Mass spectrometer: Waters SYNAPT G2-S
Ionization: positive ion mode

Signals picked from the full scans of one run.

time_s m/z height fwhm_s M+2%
569 898.775 4.4e2 12 -
569 836.769 4.0e2 14 -
569 869.699 4.0e2 9 -
569 768.702 3.8e2 13 -
569 425.325 3.7e2 9 -
569 675.510 3.5e2 9 -
569 827.634 3.0e2 7 -
569 816.653 2.7e2 8 -
570 774.593 1.1e3 8 -
570 465.318 6.7e2 9 -
570 371.105 6.0e2 6 -
570 414.430 5.6e2 7 -
570 539.380 5.6e2 18 -
570 439.424 5.3e2 8 -
570 832.678 4.9e2 16 -
570 818.615 4.9e2 8 -
570 768.546 4.6e2 6 -
570 724.519 4.3e2 10 -
570 495.358 4.1e2 11 -
570 817.674 3.3e2 10 -
571 730.567 1.6e3 4 -
571 577.334 4.5e2 82 -
571 777.537 4.1e2 8 -
571 531.363 3.6e2 8 -
571 747.560 3.3e2 18 -
573 686.540 2.2e3 4 -
573 829.655 3.5e2 15 -
574 598.488 3.6e3 3 -
574 642.515 2.5e3 3 -
574 751.611 3.4e2 22 -
574 351.143 3.0e2 14 -
574 311.256 2.7e2 5 -
574 822.663 2.7e2 7 -
575 554.462 3.9e3 3 -
575 733.517 3.4e3 4 -
575 962.733 9.8e2 4 -
575 577.373 4.5e2 8 -
575 865.669 2.8e2 9 -
576 510.436 3.0e3 4 -
576 385.235 1.3e3 5 -
576 489.209 6.2e2 26 -
576 691.489 3.2e2 31 -
576 291.142 3.2e2 7 -
577 405.357 2.9e3 5 -
577 466.409 1.4e3 3 -
577 449.382 1.4e3 3 -
577 383.313 7.4e2 7 -
577 493.353 5.6e2 12 -
577 792.577 3.9e2 9 -
577 701.528 3.7e2 27 -
577 782.603 3.7e2 21 -
577 858.701 3.6e2 28 -
577 821.660 3.5e2 7 -
577 399.250 3.1e2 22 -
577 481.870 3.0e2 6 -
577 871.728 2.7e2 7 -
578 371.163 5.1e2 11 -
578 793.582 4.2e2 22 -
578 694.515 2.9e2 14 -
578 403.112 2.7e2 8 -
579 776.625 1.3e3 10 -
579 387.137 6.8e2 8 -
579 732.500 4.6e2 10 -
579 781.582 4.3e2 19 -
579 845.683 3.1e2 8 -
580 593.424 1.3e3 3 -
580 533.310 4.4e2 81 -
580 577.443 3.9e2 27 -
580 131.064 3.9e2 44 -
580 737.551 3.5e2 16 -
581 846.701 3.6e2 12 -
581 865.683 3.0e2 11 -
582 549.412 1.8e3 9 -
582 714.584 6.0e2 9 -
582 439.297 5.7e2 7 -
582 831.682 5.0e2 12 -
582 733.520 4.8e2 12 -
582 325.212 4.7e2 14 -
582 489.290 4.1e2 11 -
582 510.326 4.1e2 5 -
582 199.180 3.6e2 51 -
582 919.709 3.3e2 21 -
582 825.769 3.1e2 9 -
582 579.330 3.0e2 22 -
582 170.096 2.9e2 15 -
582 846.693 2.7e2 14 -
583 570.455 6.4e2 8 -
583 776.536 5.0e2 39 -
583 482.406 4.7e2 9 -
583 816.603 3.9e2 10 -
583 335.124 2.9e2 24 -
583 439.194 2.8e2 15 -
583 739.563 2.7e2 7 -
585 491.373 4.6e3 4 -
585 483.361 2.4e3 6 -
585 732.599 3.5e2 13 -
585 816.596 3.4e2 27 -
585 1008.794 3.0e2 25 -
585 870.654 2.9e2 18 -
585 490.211 2.7e2 26 -
